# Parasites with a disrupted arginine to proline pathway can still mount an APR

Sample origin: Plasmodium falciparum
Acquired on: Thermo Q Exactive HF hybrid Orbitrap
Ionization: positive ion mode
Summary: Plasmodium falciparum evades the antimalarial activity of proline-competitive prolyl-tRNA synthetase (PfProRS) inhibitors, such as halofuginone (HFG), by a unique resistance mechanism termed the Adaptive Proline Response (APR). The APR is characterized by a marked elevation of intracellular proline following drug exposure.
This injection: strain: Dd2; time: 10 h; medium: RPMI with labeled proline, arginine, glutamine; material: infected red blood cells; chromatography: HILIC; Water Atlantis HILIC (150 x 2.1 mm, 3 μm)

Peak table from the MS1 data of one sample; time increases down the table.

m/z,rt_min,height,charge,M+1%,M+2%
171.149,10.04,4.4e5,-,-,-
241.154,10.04,6.8e5,-,-,-
100.076,10.05,3.6e6,-,-,-
141.000,10.05,7.9e5,-,-,-
130.086,10.06,4.4e5,-,-,-
196.170,10.06,4.0e6,-,-,-
89.107,10.06,1.1e6,-,-,-
194.154,10.06,4.5e5,-,-,-
167.013,10.06,7.4e5,-,-,-
72.081,10.07,2.3e6,-,-,-
125.986,10.07,2.2e6,-,-,-
199.189,10.07,7.5e5,-,-,-
130.159,10.07,7.2e5,-,-,-
241.154,10.07,6.9e5,1,16,-
223.634,10.07,4.2e5,2,22,-
171.149,10.07,4.1e5,-,-,-
118.086,10.07,1.5e6,-,-,-
100.076,10.08,3.5e6,-,-,-
125.986,10.08,2.1e6,-,-,-
84.960,10.08,8.1e5,-,-,-
158.027,10.08,2.2e6,-,-,-
74.096,10.08,1.5e6,-,-,-
216.085,10.08,1.5e6,-,-,-
203.150,10.08,1.2e6,-,-,-
141.000,10.08,8.2e5,-,-,-
118.065,10.08,7.2e5,-,-,-
125.986,10.09,2.2e6,-,-,-
279.093,10.09,1.3e6,-,-,-
124.087,10.09,6.6e5,-,-,-
196.170,10.10,4.0e6,-,-,-
72.081,10.10,2.3e6,-,-,-
89.107,10.10,1.0e6,-,-,-
130.159,10.10,7.6e5,-,-,-
203.150,10.10,9.2e5,-,-,-
172.133,10.11,6.8e5,-,-,-
125.986,10.12,2.2e6,-,-,-
130.159,10.12,7.1e5,-,-,-
144.982,10.12,5.9e5,-,-,-
118.086,10.12,1.5e6,-,-,-
199.189,10.12,7.5e5,-,-,-
84.960,10.13,7.5e5,-,-,-
124.087,10.15,6.6e5,-,-,-
130.159,10.15,7.4e5,-,-,-
125.986,10.16,2.2e6,-,-,-
163.133,10.17,5.8e5,-,-,-
196.170,10.17,4.0e6,-,-,-
187.225,10.17,1.5e6,-,-,-
74.096,10.17,1.5e6,-,-,-
203.150,10.17,6.4e5,-,-,-
247.166,10.17,6.0e5,-,-,-
118.086,10.17,1.4e6,-,-,-
172.133,10.17,7.4e5,-,-,-
124.087,10.17,6.6e5,-,-,-
144.982,10.17,6.1e5,-,-,-
72.081,10.19,1.8e6,-,-,-
158.027,10.20,2.5e6,-,-,-
216.085,10.20,1.7e6,-,-,-
141.000,10.20,8.9e5,-,-,-
118.065,10.20,7.5e5,-,-,-
118.066,10.20,6.1e5,-,-,-
74.096,10.23,1.5e6,-,-,-
89.107,10.23,7.0e5,-,-,-
144.982,10.23,5.7e5,-,-,-
130.159,10.23,7.1e5,-,-,-
158.027,10.24,2.2e6,-,-,-
125.986,10.24,2.1e6,-,-,-
141.000,10.24,8.2e5,-,-,-
124.087,10.24,6.4e5,-,-,-
100.076,10.24,3.5e6,-,-,-
118.086,10.24,1.5e6,-,-,-
147.113,10.24,6.7e5,-,-,-
100.076,10.27,3.5e6,-,-,-
130.159,10.27,7.4e5,-,-,-
196.170,10.27,4.0e6,-,-,-
187.225,10.27,1.4e6,-,-,-
194.154,10.27,4.4e5,-,-,-
124.087,10.27,6.6e5,-,-,-
141.000,10.28,8.2e5,-,-,-
84.960,10.28,7.3e5,-,-,-
241.154,10.29,6.6e5,-,-,-
146.165,10.29,4.5e5,-,-,-
125.986,10.29,2.1e6,-,-,-
141.000,10.30,7.5e5,-,-,-
84.960,10.30,6.8e5,-,-,-
147.113,10.30,5.5e5,-,-,-
100.076,10.31,3.5e6,-,-,-
130.159,10.31,7.4e5,-,-,-
199.189,10.31,7.3e5,-,-,-
144.982,10.31,6.0e5,-,-,-
399.144,10.31,1.6e6,1,18,-
163.133,10.31,5.7e5,-,-,-
100.076,10.32,3.6e6,-,-,-
74.096,10.32,1.5e6,-,-,-
216.085,10.32,1.4e6,-,-,-
72.081,10.32,1.2e6,-,-,-
156.149,10.33,9.7e5,1,11,-
124.087,10.33,6.4e5,-,-,-
125.986,10.34,2.0e6,-,-,-
84.960,10.34,7.1e5,-,-,-
130.159,10.34,7.2e5,-,-,-
100.076,10.35,3.6e6,-,-,-
187.225,10.35,1.5e6,-,-,-
156.149,10.35,1.1e6,-,-,-
124.087,10.35,6.4e5,-,-,-
163.133,10.35,5.6e5,-,-,-
89.107,10.35,5.1e5,-,-,-
146.165,10.35,5.1e5,-,-,-
188.115,10.35,4.3e5,-,-,-
158.027,10.36,2.5e6,-,-,-
216.085,10.36,1.4e6,-,-,-
141.000,10.36,8.0e5,-,-,-
196.170,10.37,4.0e6,-,-,-
125.986,10.37,2.1e6,-,-,-
118.086,10.37,1.4e6,-,-,-
146.165,10.37,5.9e5,-,-,-
158.027,10.38,2.6e6,-,-,-
216.085,10.38,1.6e6,-,-,-
141.000,10.38,8.8e5,-,-,-
118.065,10.38,7.8e5,-,-,-
84.960,10.38,6.9e5,-,-,-
100.076,10.40,3.5e6,-,-,-
72.081,10.40,9.6e5,-,-,-
167.013,10.40,7.7e5,-,-,-
156.150,10.40,6.7e5,-,-,-
147.113,10.41,4.4e5,-,-,-
146.165,10.41,5.9e5,-,-,-
130.159,10.41,7.5e5,-,-,-
171.149,10.42,4.0e5,-,-,-
241.154,10.42,5.9e5,-,-,-
100.076,10.43,3.5e6,-,-,-
118.065,10.43,7.3e5,-,-,-
196.170,10.43,4.0e6,-,-,-
125.986,10.43,2.0e6,-,-,-
74.096,10.43,1.5e6,-,-,-
279.093,10.43,1.2e6,-,-,-
84.960,10.43,7.3e5,-,-,-
163.133,10.43,5.6e5,-,-,-
89.107,10.43,4.3e5,-,-,-
175.144,10.44,1.4e6,1,8,-
118.086,10.44,1.4e6,-,-,-
146.165,10.44,6.3e5,-,-,-
229.154,10.44,5.5e5,1,12,-
144.982,10.44,5.3e5,-,-,-
118.065,10.44,7.2e5,-,-,-
167.013,10.45,9.7e5,-,-,-
351.205,10.45,7.5e5,1,17,-
124.087,10.45,6.4e5,-,-,-
147.113,10.45,4.1e5,-,-,-
72.081,10.46,8.4e5,-,-,-
141.000,10.46,7.9e5,-,-,-
198.124,10.48,6.0e5,-,-,-
199.189,10.48,7.3e5,-,-,-
167.013,10.49,8.4e5,-,-,-
118.065,10.49,7.4e5,-,-,-
198.124,10.49,5.9e5,1,11,-
146.165,10.49,7.5e5,-,-,-
125.986,10.50,1.9e6,-,-,-
158.027,10.51,2.0e6,-,-,-
113.107,10.51,7.3e5,-,-,-
144.982,10.52,4.8e5,-,-,-
100.076,10.52,3.8e6,-,-,-
167.013,10.52,6.8e5,-,-,-
100.076,10.53,3.5e6,-,-,-
125.986,10.53,1.9e6,-,-,-
118.086,10.53,1.4e6,-,-,-
199.189,10.53,8.0e5,-,-,-
113.107,10.53,7.1e5,-,-,-
130.159,10.53,7.8e5,-,-,-
118.065,10.53,7.3e5,-,-,-
84.960,10.53,7.1e5,-,-,-
113.107,10.54,5.6e5,-,-,-
125.986,10.56,2.0e6,-,-,-
146.165,10.56,9.2e5,-,-,-
72.081,10.56,7.6e5,-,-,-
194.115,10.56,6.0e5,-,-,-
216.085,10.56,1.5e6,-,-,-
118.086,10.56,1.5e6,-,-,-
194.154,10.56,4.5e5,-,-,-
158.027,10.58,2.8e6,-,-,-
216.085,10.58,1.6e6,-,-,-
141.000,10.58,9.5e5,-,-,-
231.116,10.58,9.3e5,-,-,-
118.065,10.58,7.2e5,-,-,-
100.076,10.59,3.7e6,-,-,-
146.165,10.59,3.0e6,-,-,-
187.225,10.59,1.6e6,-,-,-
279.093,10.59,1.3e6,-,-,-
130.159,10.59,7.2e5,-,-,-
72.081,10.59,6.9e5,-,-,-
129.139,10.60,1.3e6,-,-,-
112.112,10.60,4.8e5,-,-,-
144.982,10.60,4.7e5,-,-,-
100.076,10.61,3.7e6,-,-,-
124.087,10.61,6.6e5,-,-,-
171.149,10.61,4.0e5,-,-,-
104.107,10.61,4.1e5,-,-,-
129.139,10.62,4.1e6,-,-,-
147.162,10.62,9.2e5,-,-,-
586.337,10.62,4.1e5,2,52,-
216.085,10.63,1.6e6,-,-,-
72.081,10.63,1.4e6,-,-,-
84.960,10.63,7.2e5,-,-,-
280.092,10.64,4.3e5,-,-,-
100.076,10.65,3.7e6,-,-,-
125.986,10.65,2.1e6,-,-,-
167.013,10.65,8.1e5,-,-,-
124.087,10.65,6.5e5,-,-,-
216.085,10.66,1.4e6,-,-,-
84.081,10.66,5.4e5,-,-,-
100.076,10.67,3.7e6,-,-,-
147.162,10.67,1.9e6,-,-,-
72.081,10.67,1.6e6,-,-,-
118.086,10.67,1.5e6,-,-,-
187.225,10.67,1.4e6,-,-,-
118.065,10.67,8.3e5,-,-,-
144.982,10.67,5.0e5,-,-,-
130.159,10.68,8.0e5,-,-,-
84.081,10.68,5.8e5,1,7,-
112.112,10.68,2.5e6,-,-,-
147.162,10.68,1.8e6,-,-,-
187.225,10.68,1.6e6,-,-,-
74.096,10.68,1.5e6,-,-,-
172.133,10.68,8.6e5,-,-,-
158.027,10.69,2.9e6,-,-,-
141.000,10.69,1.0e6,-,-,-
160.181,10.69,6.7e5,-,-,-
216.085,10.70,1.8e6,-,-,-
118.065,10.70,9.2e5,-,-,-
84.081,10.70,4.9e5,-,-,-
168.147,10.70,4.4e5,-,-,-
158.027,10.71,2.4e6,-,-,-
148.172,10.72,4.2e5,-,-,-
112.112,10.72,2.4e6,1,7,-
125.986,10.72,1.9e6,-,-,-
187.225,10.72,1.3e6,-,-,-
84.081,10.72,4.9e5,-,-,-
160.181,10.73,1.3e6,-,-,-
100.076,10.73,3.8e6,-,-,-
72.081,10.74,1.5e6,-,-,-
141.000,10.74,1.0e6,-,-,-
187.225,10.75,1.5e6,-,-,-
118.086,10.75,1.5e6,-,-,-
124.087,10.75,6.2e5,-,-,-
216.085,10.76,1.7e6,-,-,-
141.000,10.76,9.2e5,-,-,-
147.162,10.77,1.6e6,-,-,-
74.096,10.77,1.5e6,-,-,-
72.081,10.77,1.2e6,-,-,-
102.128,10.77,4.1e5,-,-,-
118.086,10.77,1.4e6,-,-,-
158.027,10.78,2.6e6,-,-,-
118.065,10.78,7.8e5,-,-,-
100.076,10.79,3.9e6,-,-,-
124.087,10.79,6.1e5,-,-,-
199.189,10.80,8.1e5,-,-,-
118.065,10.80,7.9e5,-,-,-
130.159,10.80,7.4e5,-,-,-
118.086,10.81,1.4e6,-,-,-
160.181,10.81,9.4e5,-,-,-
141.000,10.82,8.8e5,-,-,-
112.112,10.83,2.0e6,-,-,-
130.159,10.83,8.7e5,-,-,-
172.133,10.83,8.6e5,-,-,-
144.982,10.83,4.9e5,-,-,-
125.986,10.84,2.1e6,-,-,-
74.096,10.84,1.5e6,-,-,-
72.081,10.84,1.2e6,-,-,-
167.013,10.84,8.5e5,-,-,-
163.133,10.84,6.6e5,-,-,-
100.076,10.86,3.6e6,-,-,-
125.986,10.86,2.0e6,-,-,-
279.093,10.86,1.4e6,-,-,-
167.013,10.86,7.7e5,-,-,-
84.081,10.87,4.1e5,-,-,-
214.094,10.87,4.6e5,-,-,-
197.173,10.88,5.9e5,1,7,-
100.076,10.89,3.8e6,-,-,-
118.065,10.89,7.5e5,-,-,-
196.170,10.90,4.2e6,-,-,-
74.096,10.90,1.3e6,-,-,-
124.087,10.90,6.5e5,-,-,-
216.085,10.91,1.8e6,-,-,-
141.000,10.91,1.1e6,-,-,-
100.076,10.92,3.7e6,-,-,-
125.986,10.92,1.8e6,-,-,-
112.112,10.92,1.7e6,-,-,-
118.086,10.92,1.3e6,-,-,-
163.133,10.92,5.7e5,-,-,-
144.982,10.92,4.3e5,-,-,-
197.173,10.93,4.6e5,-,-,-
74.096,10.94,1.4e6,-,-,-
158.027,10.94,1.8e6,-,-,-
187.225,10.94,1.5e6,-,-,-
118.086,10.94,1.4e6,-,-,-
125.986,10.95,1.9e6,-,-,-
112.112,10.95,1.8e6,-,-,-
160.181,10.95,7.6e5,-,-,-
167.013,10.95,8.2e5,-,-,-
141.000,10.96,1.0e6,-,-,-
158.027,10.96,3.0e6,-,-,-
246.181,10.97,9.4e5,-,-,-
84.960,10.97,6.9e5,-,-,-
100.076,10.98,3.7e6,-,-,-
141.000,10.98,9.6e5,-,-,-
118.086,10.99,1.3e6,-,-,-
118.065,10.99,8.4e5,-,-,-
167.013,10.99,6.8e5,-,-,-
147.162,11.00,1.2e6,-,-,-
144.982,11.00,4.9e5,-,-,-
100.076,11.01,3.5e6,-,-,-
125.986,11.01,1.8e6,-,-,-
124.087,11.01,5.1e5,-,-,-
216.085,11.01,1.5e6,-,-,-
147.162,11.02,1.1e6,-,-,-
216.085,11.02,1.8e6,-,-,-
125.986,11.03,1.7e6,-,-,-
112.112,11.03,1.6e6,-,-,-
74.096,11.03,1.3e6,-,-,-
141.000,11.03,1.0e6,-,-,-
187.225,11.04,1.5e6,-,-,-
147.162,11.04,1.2e6,-,-,-
160.181,11.04,6.3e5,-,-,-
196.170,11.04,4.1e6,-,-,-
118.086,11.04,1.4e6,-,-,-
167.013,11.04,8.3e5,-,-,-
194.154,11.06,4.2e5,-,-,-
100.076,11.06,3.8e6,-,-,-
102.128,11.06,4.1e5,-,-,-
163.133,11.08,6.0e5,-,-,-
72.081,11.08,1.0e6,-,-,-
197.173,11.08,4.5e5,-,-,-
112.112,11.09,1.5e6,-,-,-
214.094,11.09,4.8e5,-,-,-
216.085,11.10,1.9e6,-,-,-
141.000,11.10,1.1e6,-,-,-
196.170,11.10,4.1e6,-,-,-
167.013,11.10,7.7e5,-,-,-
74.096,11.11,1.3e6,-,-,-
172.133,11.11,7.9e5,-,-,-
147.162,11.11,1.1e6,-,-,-
163.133,11.11,6.3e5,-,-,-
118.065,11.12,8.0e5,-,-,-
242.642,11.13,4.2e6,1,4,-
141.000,11.14,1.2e6,-,-,-
118.065,11.14,7.6e5,-,-,-
167.013,11.14,7.4e5,-,-,-
124.087,11.14,6.0e5,-,-,-
112.112,11.14,1.4e6,-,-,-
243.143,11.14,1.1e6,-,-,-
72.081,11.14,1.0e6,-,-,-
146.162,11.15,6.3e5,1,7,-
125.986,11.16,1.8e6,-,-,-
187.225,11.16,1.6e6,-,-,-
141.000,11.17,9.1e5,-,-,-
74.096,11.18,1.3e6,-,-,-
72.081,11.18,9.6e5,-,-,-
100.076,11.18,3.8e6,-,-,-
112.112,11.18,1.4e6,-,-,-
118.086,11.18,1.4e6,-,-,-
147.162,11.18,1.1e6,-,-,-
130.159,11.18,8.0e5,-,-,-
172.133,11.18,8.0e5,-,-,-
206.055,11.18,2.3e6,-,-,-
167.013,11.18,8.3e5,-,-,-
196.170,11.19,4.1e6,-,-,-
163.133,11.20,7.1e5,-,-,-
158.027,11.21,2.8e6,-,-,-
216.085,11.21,2.0e6,-,-,-
141.000,11.21,1.1e6,-,-,-
72.081,11.21,8.3e5,-,-,-
184.068,11.21,7.7e5,-,-,-
125.986,11.24,1.7e6,-,-,-
118.086,11.24,1.2e6,-,-,-
129.139,11.25,4.1e6,-,-,-
196.169,11.25,3.9e6,-,-,-
184.068,11.25,1.3e6,-,-,-
112.112,11.25,1.4e6,-,-,-
104.107,11.25,6.9e5,-,-,-
124.087,11.25,5.3e5,-,-,-
186.077,11.27,1.5e6,-,-,-
129.102,11.27,8.5e5,-,-,-
118.086,11.28,1.3e6,-,-,-
129.139,11.29,4.1e6,-,-,-
104.107,11.29,8.4e5,-,-,-
72.081,11.29,8.2e5,-,-,-
129.139,11.30,3.9e6,-,-,-
125.986,11.30,2.0e6,-,-,-
329.231,11.30,1.8e6,-,-,-
129.102,11.30,1.4e6,1,9,-
167.013,11.30,8.4e5,1,5,-
550.205,11.30,4.2e5,-,-,-
112.112,11.31,1.3e6,-,-,-
147.162,11.31,8.9e5,-,-,-
125.000,11.31,4.7e5,-,-,-
118.086,11.32,1.2e6,-,-,-
222.029,11.32,4.6e5,-,-,-
129.139,11.33,3.9e6,-,-,-
389.121,11.33,2.3e6,-,-,-
184.069,11.33,1.6e6,-,-,-
187.225,11.33,1.5e6,-,-,-
